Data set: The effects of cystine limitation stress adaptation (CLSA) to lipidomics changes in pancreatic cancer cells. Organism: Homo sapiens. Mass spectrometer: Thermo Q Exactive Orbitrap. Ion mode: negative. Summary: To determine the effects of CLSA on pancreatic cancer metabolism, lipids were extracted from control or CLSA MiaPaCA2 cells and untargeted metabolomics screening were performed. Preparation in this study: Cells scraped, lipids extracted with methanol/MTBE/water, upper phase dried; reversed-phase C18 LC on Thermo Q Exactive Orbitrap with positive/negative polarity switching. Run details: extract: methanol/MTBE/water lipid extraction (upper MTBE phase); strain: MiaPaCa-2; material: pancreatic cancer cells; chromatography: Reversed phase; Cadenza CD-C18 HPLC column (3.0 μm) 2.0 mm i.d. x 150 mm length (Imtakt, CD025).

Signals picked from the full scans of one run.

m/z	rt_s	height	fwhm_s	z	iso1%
898.701	1539	6.1e4	15	-	-
469.030	1543	1.5e5	29	-	-
723.630	1546	3.5e5	12	-	-
159.104	1546	1.2e5	38	-	-
158.083	1546	1.2e5	57	-	-
810.681	1548	6.8e5	9	-	-
846.667	1548	5.2e5	11	-	-
158.976	1548	4.7e5	28	1	14
922.406	1548	3.4e5	11	-	-
993.673	1548	2.5e5	9	-	-
169.088	1548	1.8e5	15	-	-
341.005	1548	1.8e5	211	-	-
151.041	1548	6.6e4	53	-	-
297.959	1548	5.8e4	31	-	-
285.207	1548	5.7e4	15	-	-
231.088	1551	3.4e5	88	-	-
704.660	1551	2.3e5	18	1	54
229.072	1551	1.6e5	28	-	-
402.007	1551	1.3e5	40	-	-
145.088	1555	1.3e5	38	-	-
285.098	1555	9.6e4	81	-	-
167.072	1555	6.9e4	21	-	-
255.124	1555	6.6e4	38	-	-
1020.763	1557	6.8e5	12	-	-
686.562	1557	6.3e5	12	-	-
846.629	1557	3.0e5	12	-	-
852.655	1557	2.5e5	19	1	78
942.684	1557	1.7e5	12	-	-
259.936	1557	1.7e5	22	-	-
367.265	1557	1.3e5	67	-	-
926.726	1557	1.1e5	12	-	-
357.156	1557	1.0e5	37	-	-
242.944	1557	9.7e4	37	-	-
463.183	1557	9.3e4	25	-	-
204.974	1557	7.4e4	44	-	-
213.016	1557	7.2e4	31	-	-
594.964	1557	7.2e4	22	-	-
180.974	1560	6.6e5	41	-	-
316.948	1560	4.8e5	34	-	-
384.936	1560	2.1e5	19	-	-
986.762	1560	1.6e5	21	1	66
213.039	1560	1.6e5	68	-	-
226.967	1560	1.1e5	25	-	-
433.048	1560	8.6e4	28	-	-
264.934	1560	8.4e4	25	-	-
387.203	1560	8.3e4	69	-	-
243.197	1560	8.0e4	19	-	-
213.000	1560	8.0e4	50	-	-
332.922	1560	7.8e4	10	-	-
744.957	1560	7.7e4	29	-	-
274.996	1560	7.1e4	29	-	-
478.874	1560	7.0e4	63	-	-
389.006	1560	6.7e4	29	-	-
583.041	1560	5.7e4	43	-	-
992.739	1564	1.7e5	17	-	-
960.750	1564	1.5e5	12	-	-
455.014	1564	9.5e4	44	-	-
351.009	1564	9.4e4	29	-	-
146.967	1564	8.7e4	25	-	-
509.224	1564	8.1e4	77	-	-
152.036	1564	8.0e4	84	-	-
421.172	1564	7.6e4	29	-	-
191.014	1564	7.5e4	28	-	-
327.145	1564	7.2e4	63	-	-
225.114	1564	7.0e4	31	-	-
415.021	1564	6.7e4	37	-	-
197.964	1564	6.5e4	12	-	-
255.197	1564	6.4e4	56	-	-
141.057	1564	6.1e4	43	-	-
289.012	1564	5.9e4	29	-	-
349.013	1564	5.9e4	20	-	-
473.283	1564	5.7e4	29	-	-
812.659	1567	4.8e5	13	1	43
784.628	1567	2.3e5	13	-	-
319.039	1567	9.3e4	23	-	-
319.003	1567	8.9e4	136	-	-
477.198	1567	8.3e4	29	-	-
172.099	1567	6.8e4	58	-	-
271.082	1567	6.8e4	55	-	-
264.992	1567	6.7e4	56	-	-
205.072	1567	6.4e4	79	-	-
291.145	1567	6.2e4	29	-	-
287.150	1567	6.0e4	34	-	-
445.209	1567	6.0e4	29	-	-
473.006	1567	5.7e4	37	-	-
144.068	1567	5.6e4	31	-	-
1010.711	1570	3.0e5	13	-	-
962.765	1570	1.5e5	13	-	-
988.779	1570	1.2e5	20	-	-
694.961	1570	8.1e4	53	-	-
339.009	1570	7.5e4	56	-	-
401.182	1570	7.3e4	31	-	-
301.093	1570	7.0e4	25	-	-
211.135	1570	6.6e4	44	-	-
535.239	1570	6.6e4	56	-	-
501.036	1570	6.5e4	78	-	-
459.187	1570	6.4e4	19	-	-
242.177	1570	6.1e4	25	-	-
533.042	1570	6.0e4	22	-	-
483.009	1570	5.9e4	13	-	-
